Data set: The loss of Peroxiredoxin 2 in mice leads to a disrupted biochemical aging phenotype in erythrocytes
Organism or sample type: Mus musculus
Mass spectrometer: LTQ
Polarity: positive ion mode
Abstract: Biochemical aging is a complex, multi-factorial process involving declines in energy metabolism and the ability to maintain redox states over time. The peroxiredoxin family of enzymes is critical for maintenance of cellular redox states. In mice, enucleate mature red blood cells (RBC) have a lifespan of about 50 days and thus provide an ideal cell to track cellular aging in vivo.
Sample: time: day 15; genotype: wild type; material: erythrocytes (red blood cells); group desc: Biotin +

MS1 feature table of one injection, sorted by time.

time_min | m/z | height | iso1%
5.67 | 776.4 | 1.7e4 | -
5.67 | 741.5 | 1.7e4 | -
5.67 | 446.3 | 1.7e4 | -
5.67 | 464.4 | 1.6e4 | -
5.67 | 871.7 | 1.5e4 | -
5.67 | 876.9 | 1.3e4 | -
5.67 | 795.1 | 1.2e4 | -
5.67 | 162.1 | 1.0e4 | -
5.68 | 558.2 | 2.8e4 | -
5.68 | 123.1 | 2.5e4 | -
5.68 | 774.6 | 2.2e4 | -
5.68 | 235.1 | 1.9e4 | -
5.68 | 247.2 | 1.7e4 | -
5.68 | 326.3 | 1.7e4 | -
5.68 | 527.5 | 1.6e4 | -
5.68 | 231.2 | 1.4e4 | -
5.68 | 845.6 | 1.4e4 | -
5.68 | 277.3 | 1.3e4 | -
5.68 | 266.3 | 1.2e4 | -
5.68 | 479.8 | 1.1e4 | -
5.68 | 652.5 | 1.0e4 | -
5.68 | 426.2 | 6.4e4 | -
5.68 | 431.4 | 6.1e4 | -
5.68 | 427.3 | 5.1e4 | -
5.68 | 836.4 | 5.0e4 | -
5.68 | 375.3 | 4.9e4 | -
5.68 | 433.3 | 4.8e4 | -
5.68 | 824.5 | 4.8e4 | -
5.68 | 413.3 | 4.6e4 | -
5.68 | 329.2 | 4.4e4 | -
5.68 | 323.4 | 4.3e4 | -
5.68 | 282.3 | 3.8e4 | -
5.68 | 425.3 | 3.5e4 | -
5.68 | 447.3 | 3.3e4 | -
5.68 | 434.3 | 3.2e4 | -
5.68 | 490.1 | 3.2e4 | -
5.68 | 432.3 | 3.2e4 | -
5.68 | 283.3 | 2.8e4 | -
5.68 | 239.2 | 2.6e4 | -
5.68 | 839.1 | 2.6e4 | -
5.68 | 822.5 | 2.5e4 | -
5.68 | 429.2 | 2.3e4 | -
5.68 | 320.4 | 2.2e4 | -
5.68 | 257.2 | 2.0e4 | -
5.68 | 338.3 | 2.0e4 | -
5.68 | 740.1 | 1.9e4 | -
5.68 | 849.5 | 1.8e4 | -
5.68 | 847.6 | 1.8e4 | -
5.68 | 513.3 | 1.8e4 | -
5.68 | 422.3 | 1.7e4 | -
5.68 | 312.5 | 1.7e4 | -
5.68 | 465.3 | 1.4e4 | -
5.68 | 332.4 | 1.3e4 | -
5.68 | 875.4 | 1.2e4 | -
5.68 | 600.3 | 1.1e4 | -
5.68 | 466.3 | 1.1e4 | -
5.68 | 870.7 | 1.1e4 | -
5.69 | 356.2 | 7.0e4 | 39
5.69 | 435.4 | 5.2e4 | -
5.69 | 361.4 | 4.2e4 | -
5.69 | 278.3 | 3.0e4 | -
5.69 | 450.1 | 2.9e4 | -
5.69 | 341.3 | 2.6e4 | -
5.69 | 390.4 | 2.6e4 | -
5.69 | 327.4 | 2.5e4 | -
5.69 | 315.2 | 2.4e4 | -
5.69 | 403.5 | 2.4e4 | -
5.69 | 339.3 | 2.4e4 | -
5.69 | 451.2 | 2.0e4 | -
5.69 | 290.2 | 2.0e4 | -
5.69 | 301.3 | 1.9e4 | -
5.69 | 340.3 | 1.8e4 | -
5.69 | 502.5 | 1.8e4 | -
5.69 | 265.2 | 1.5e4 | -
5.69 | 319.4 | 1.5e4 | -
5.69 | 569.3 | 1.5e4 | -
5.69 | 488.4 | 1.4e4 | -
5.69 | 316.2 | 1.4e4 | -
5.69 | 381.4 | 1.4e4 | -
5.69 | 321.2 | 1.3e4 | -
5.69 | 880.6 | 1.1e4 | -
5.69 | 821.6 | 1.1e4 | -
5.69 | 905.5 | 1.0e4 | -
5.69 | 291.3 | 1.0e4 | -
5.70 | 418.5 | 8.6e4 | -
5.70 | 454.2 | 6.8e4 | 36
5.70 | 420.2 | 6.0e4 | -
5.70 | 832.5 | 5.7e4 | -
5.70 | 482.2 | 5.7e4 | -
5.70 | 563.4 | 5.4e4 | 58
5.70 | 766.4 | 5.2e4 | 43
5.70 | 638.3 | 4.9e4 | 61
5.70 | 307.1 | 4.8e4 | -
5.70 | 773.5 | 4.2e4 | -
5.70 | 854.6 | 3.8e4 | 47
5.70 | 367.3 | 3.8e4 | -
5.70 | 829.7 | 3.7e4 | -
5.70 | 412.9 | 3.6e4 | -
5.70 | 345.6 | 3.3e4 | -
5.70 | 771.7 | 2.9e4 | -
5.70 | 622.4 | 2.9e4 | 33
5.70 | 503.2 | 2.7e4 | -
5.70 | 436.1 | 2.5e4 | -
5.70 | 363.2 | 2.4e4 | -
5.70 | 809.5 | 2.4e4 | -
5.70 | 220.1 | 2.3e4 | -
5.70 | 770.5 | 2.0e4 | -
5.70 | 255.2 | 2.0e4 | -
5.70 | 508.4 | 1.9e4 | -
5.70 | 274.2 | 1.9e4 | -
5.70 | 507.4 | 1.9e4 | -
5.70 | 751.5 | 1.8e4 | -
5.70 | 856.6 | 1.8e4 | -
5.70 | 500.3 | 1.8e4 | -
5.70 | 298.2 | 1.7e4 | -
5.70 | 228.2 | 1.7e4 | -
5.70 | 727.5 | 1.6e4 | -
5.70 | 662.5 | 1.5e4 | -
5.70 | 749.3 | 1.2e4 | -
5.70 | 586.3 | 1.1e4 | -
5.70 | 293.1 | 9.9e3 | -
5.70 | 755.7 | 8.5e4 | -
5.70 | 759.9 | 8.2e4 | -
5.70 | 346.2 | 5.5e4 | -
5.70 | 772.6 | 5.0e4 | -
5.70 | 512.2 | 4.4e4 | -
5.70 | 483.2 | 3.5e4 | -
5.70 | 528.3 | 2.6e4 | -
5.70 | 874.4 | 2.3e4 | -
5.70 | 308.2 | 2.2e4 | -
5.70 | 532.5 | 2.1e4 | -
5.70 | 498.5 | 2.0e4 | -
5.70 | 269.2 | 2.0e4 | -
5.70 | 876.6 | 2.0e4 | -
5.70 | 862.6 | 1.9e4 | -
5.70 | 335.3 | 1.9e4 | -
5.70 | 424.3 | 1.8e4 | -
5.70 | 511.4 | 1.5e4 | -
5.70 | 872.7 | 1.2e4 | -
5.70 | 261.2 | 1.2e4 | -
5.70 | 495.2 | 1.1e4 | -
5.71 | 721.9 | 5.0e4 | -
5.71 | 492.3 | 3.6e4 | 44
5.71 | 337.2 | 3.0e4 | -
5.71 | 491.3 | 2.7e4 | -
5.71 | 825.7 | 2.4e4 | -
5.71 | 852.7 | 2.2e4 | -
5.71 | 778.3 | 1.9e4 | -
5.71 | 851.7 | 1.7e4 | -
5.71 | 750.5 | 1.6e4 | -
5.71 | 819.0 | 1.4e4 | -
5.71 | 517.2 | 1.0e4 | -
5.72 | 837.6 | 5.4e4 | -
5.72 | 385.4 | 3.5e4 | -
5.72 | 819.6 | 2.7e4 | -
5.72 | 774.0 | 2.6e4 | 76
5.72 | 846.5 | 2.6e4 | -
5.72 | 310.3 | 2.1e4 | -
5.72 | 673.7 | 2.0e4 | -
5.72 | 672.6 | 1.9e4 | -
5.72 | 677.5 | 1.9e4 | -
5.72 | 637.5 | 1.8e4 | -
5.72 | 780.1 | 1.5e4 | -
5.72 | 448.3 | 1.4e4 | -
5.72 | 270.3 | 1.4e4 | -
5.72 | 893.1 | 1.3e4 | -
5.72 | 515.5 | 1.1e4 | -
5.72 | 813.4 | 6.4e4 | -
5.72 | 384.3 | 4.1e4 | -
5.72 | 723.3 | 2.7e4 | -
5.72 | 460.3 | 2.1e4 | -
5.72 | 663.6 | 1.8e4 | -
5.72 | 503.8 | 1.5e4 | -
5.72 | 628.4 | 1.5e4 | -
5.72 | 587.4 | 1.4e4 | -
5.72 | 529.7 | 1.3e4 | -
5.72 | 870.2 | 1.2e4 | -
5.73 | 801.7 | 5.9e4 | 82
5.73 | 406.4 | 3.2e4 | -
5.73 | 501.9 | 2.8e4 | -
5.73 | 531.8 | 1.6e4 | -
5.74 | 547.4 | 7.8e4 | -
5.74 | 553.4 | 5.4e4 | 26
5.74 | 336.6 | 3.7e4 | -
5.74 | 799.7 | 2.9e4 | 67
5.74 | 584.5 | 1.1e4 | -
5.74 | 398.4 | 4.4e4 | -
5.74 | 530.6 | 2.7e4 | -
5.74 | 421.3 | 2.3e4 | -
5.74 | 843.7 | 1.8e4 | -
5.74 | 858.8 | 1.7e4 | -
5.74 | 540.4 | 1.5e4 | -
5.74 | 863.6 | 1.3e4 | -
5.74 | 720.4 | 1.3e4 | -
5.74 | 287.2 | 1.2e4 | -
5.75 | 793.6 | 5.7e4 | -
5.75 | 501.3 | 3.8e4 | -
5.75 | 368.3 | 3.1e4 | -
5.75 | 390.5 | 3.0e4 | -
5.75 | 352.3 | 1.6e4 | -
5.75 | 640.3 | 1.2e4 | -
5.75 | 738.0 | 1.1e4 | -
5.76 | 452.2 | 2.8e4 | -
5.76 | 314.3 | 1.9e4 | -
5.76 | 509.4 | 1.4e4 | -
5.76 | 115.1 | 1.1e4 | -
5.76 | 545.5 | 1.1e4 | -
5.76 | 830.7 | 5.0e4 | 65
5.76 | 408.3 | 3.8e4 | -
5.76 | 184.2 | 3.5e4 | -
5.76 | 349.4 | 3.3e4 | -
5.76 | 172.3 | 3.0e4 | -
5.76 | 365.3 | 2.8e4 | -
5.76 | 828.9 | 2.7e4 | -
5.76 | 259.2 | 1.4e4 | -
5.76 | 305.3 | 1.4e4 | -
5.76 | 497.2 | 1.1e4 | -
5.77 | 718.3 | 7.0e4 | 51
5.77 | 842.2 | 6.8e4 | -
5.77 | 445.4 | 5.6e4 | 30
5.77 | 818.5 | 5.1e4 | -
5.77 | 797.5 | 2.7e4 | -
5.77 | 844.4 | 2.7e4 | -
5.77 | 386.3 | 2.4e4 | -
5.77 | 364.3 | 2.2e4 | -
5.77 | 495.6 | 2.0e4 | -
5.77 | 769.1 | 1.8e4 | -
5.77 | 289.3 | 1.5e4 | -
5.77 | 218.1 | 1.5e4 | -
5.77 | 374.3 | 1.5e4 | -
5.77 | 350.4 | 1.4e4 | -
5.77 | 565.7 | 1.4e4 | -
5.77 | 342.3 | 1.3e4 | -
5.77 | 437.4 | 1.3e4 | -
5.77 | 748.5 | 1.2e4 | 60
5.77 | 237.1 | 1.2e4 | -
5.77 | 116.2 | 1.1e4 | -
5.77 | 778.1 | 1.0e4 | -
5.78 | 344.0 | 6.8e4 | 31
5.78 | 482.0 | 6.7e4 | -
5.78 | 423.1 | 4.1e4 | -
5.78 | 320.3 | 2.5e4 | -
5.78 | 820.4 | 2.0e4 | -
5.78 | 311.3 | 1.4e4 | -
5.78 | 886.2 | 1.3e4 | -
5.78 | 226.2 | 1.1e4 | -
5.78 | 369.4 | 3.9e4 | -
5.78 | 679.6 | 3.5e4 | -
5.78 | 678.5 | 3.4e4 | -
5.78 | 223.1 | 2.3e4 | -
5.78 | 851.3 | 1.9e4 | -
5.78 | 138.2 | 1.3e4 | -
5.78 | 775.9 | 1.2e4 | -
5.78 | 636.5 | 1.1e4 | -
5.78 | 267.3 | 1.1e4 | -
5.78 | 480.3 | 1.1e4 | -
5.79 | 189.1 | 3.4e4 | -
5.79 | 365.8 | 1.9e4 | -
5.79 | 820.7 | 1.7e4 | 84
5.79 | 534.4 | 1.1e4 | -
5.80 | 411.8 | 7.7e4 | 32
5.80 | 157.2 | 2.9e4 | -
5.80 | 859.5 | 2.6e4 | -
5.80 | 496.2 | 2.6e4 | -
5.80 | 170.1 | 2.0e4 | -
5.80 | 874.8 | 1.8e4 | -
5.80 | 567.8 | 1.7e4 | -
5.80 | 581.3 | 1.1e4 | -
5.80 | 952.9 | 1.0e4 | -
5.80 | 526.0 | 8.8e4 | 38
5.80 | 467.3 | 7.3e4 | 38
5.80 | 877.4 | 2.0e4 | -
5.80 | 953.8 | 1.9e4 | -
5.80 | 861.1 | 1.7e4 | -
5.80 | 608.5 | 1.7e4 | -
5.80 | 858.5 | 1.4e4 | -
5.80 | 538.4 | 1.1e4 | -
5.81 | 871.2 | 4.4e4 | -
5.81 | 874.4 | 2.8e4 | -
5.81 | 274.2 | 2.0e4 | -
5.81 | 124.1 | 1.9e4 | -
5.81 | 222.3 | 1.6e4 | -
5.81 | 221.2 | 1.4e4 | -
5.81 | 294.3 | 1.2e4 | -
5.82 | 435.2 | 3.7e4 | -
5.82 | 853.5 | 3.6e4 | -
5.82 | 362.2 | 3.3e4 | -
5.82 | 785.6 | 3.2e4 | -
5.82 | 856.0 | 3.0e4 | -
5.82 | 532.2 | 3.0e4 | -
5.82 | 586.9 | 2.5e4 | -
5.82 | 331.2 | 1.7e4 | -
5.82 | 322.4 | 1.6e4 | -
5.82 | 868.6 | 8.1e4 | 78
5.82 | 279.1 | 4.4e4 | -
5.82 | 871.7 | 3.5e4 | -
5.82 | 336.4 | 3.3e4 | -
5.82 | 900.8 | 3.1e4 | -
5.82 | 585.2 | 2.7e4 | 57
5.82 | 799.4 | 2.5e4 | -
5.82 | 229.2 | 2.2e4 | -
5.82 | 302.2 | 1.8e4 | -
5.82 | 145.2 | 1.1e4 | -
5.82 | 291.2 | 1.1e4 | -
5.82 | 673.4 | 1.1e4 | -
5.83 | 759.9 | 7.4e4 | -
5.83 | 171.2 | 3.7e4 | -
5.83 | 280.1 | 2.4e4 | -
5.83 | 477.6 | 2.4e4 | -
5.83 | 230.2 | 1.8e4 | -
5.83 | 131.2 | 1.5e4 | -
5.83 | 326.3 | 1.5e4 | -
5.83 | 686.5 | 1.4e4 | -
5.83 | 238.3 | 1.2e4 | -
5.83 | 264.2 | 1.2e4 | -
5.84 | 187.1 | 2.5e4 | -
5.84 | 216.1 | 1.9e4 | -
5.84 | 236.1 | 1.8e4 | -
5.84 | 193.1 | 1.7e4 | -
5.84 | 318.2 | 1.5e4 | -
5.84 | 635.6 | 1.1e4 | -
5.84 | 375.4 | 9.0e4 | 38
5.84 | 431.4 | 8.1e4 | 35
5.84 | 426.1 | 7.9e4 | -
5.84 | 826.3 | 7.6e4 | -
5.84 | 838.6 | 7.1e4 | -
5.84 | 823.9 | 5.2e4 | -
5.84 | 447.3 | 4.4e4 | -
5.84 | 427.2 | 4.3e4 | -
5.84 | 756.4 | 4.1e4 | 47
5.84 | 821.6 | 4.1e4 | -
5.84 | 855.2 | 3.6e4 | 78
5.84 | 428.1 | 3.2e4 | -
5.84 | 829.5 | 3.0e4 | -
5.84 | 373.4 | 2.9e4 | -
5.84 | 852.6 | 2.8e4 | 86
5.84 | 862.4 | 2.7e4 | -
5.84 | 872.5 | 2.5e4 | -
5.84 | 455.2 | 2.4e4 | -
5.84 | 598.5 | 2.3e4 | -
5.84 | 212.2 | 2.1e4 | -
5.84 | 843.7 | 2.1e4 | -
5.84 | 429.3 | 2.0e4 | -
5.84 | 889.3 | 2.0e4 | -
5.84 | 777.3 | 2.0e4 | -
5.84 | 647.8 | 1.9e4 | -
5.84 | 211.1 | 1.9e4 | -
5.84 | 538.0 | 1.9e4 | -
5.84 | 430.4 | 1.6e4 | -
5.84 | 562.1 | 1.3e4 | -
5.84 | 724.4 | 1.2e4 | -
5.84 | 132.3 | 1.1e4 | -
5.84 | 277.2 | 1.0e4 | -
5.84 | 685.0 | 1.0e4 | -
5.85 | 897.7 | 6.0e4 | 53
5.85 | 604.5 | 5.1e4 | 40
5.85 | 234.1 | 3.4e4 | -
5.85 | 794.6 | 2.8e4 | -
5.85 | 224.1 | 2.4e4 | -
5.85 | 645.7 | 2.2e4 | -
5.85 | 828.7 | 2.0e4 | -
5.85 | 667.6 | 2.0e4 | -
5.85 | 286.3 | 1.9e4 | -
5.85 | 884.7 | 1.8e4 | -
5.85 | 357.3 | 1.7e4 | -
5.85 | 342.6 | 1.7e4 | -
5.85 | 606.1 | 1.5e4 | -
5.85 | 231.2 | 1.5e4 | -
5.85 | 235.0 | 1.5e4 | -
5.85 | 312.3 | 1.5e4 | -
5.85 | 334.3 | 1.3e4 | -
5.85 | 615.9 | 1.3e4 | -
5.85 | 529.5 | 1.3e4 | -
5.85 | 270.3 | 1.2e4 | -
5.85 | 282.2 | 1.1e4 | -
5.85 | 126.2 | 1.0e4 | -
5.85 | 888.0 | 1.0e4 | -
5.86 | 374.1 | 4.5e4 | -
5.86 | 867.6 | 4.1e4 | -
5.86 | 168.1 | 3.7e4 | -
5.86 | 285.3 | 2.9e4 | -
5.86 | 337.0 | 2.9e4 | -
5.86 | 194.3 | 2.9e4 | -
5.86 | 538.4 | 2.8e4 | -
5.86 | 735.5 | 2.6e4 | -
5.86 | 133.1 | 2.4e4 | -
5.86 | 332.3 | 2.4e4 | -
5.86 | 446.4 | 2.1e4 | -
5.86 | 866.5 | 2.1e4 | -
5.86 | 610.1 | 2.0e4 | -
5.86 | 240.2 | 2.0e4 | -
5.86 | 379.3 | 1.8e4 | -
5.86 | 764.6 | 1.7e4 | -
5.86 | 262.2 | 1.6e4 | -
5.86 | 143.2 | 1.5e4 | -
5.86 | 880.7 | 1.4e4 | 64
5.86 | 722.5 | 1.4e4 | -
5.86 | 690.1 | 1.3e4 | -
5.86 | 710.9 | 1.1e4 | -
5.86 | 284.4 | 8.6e4 | -
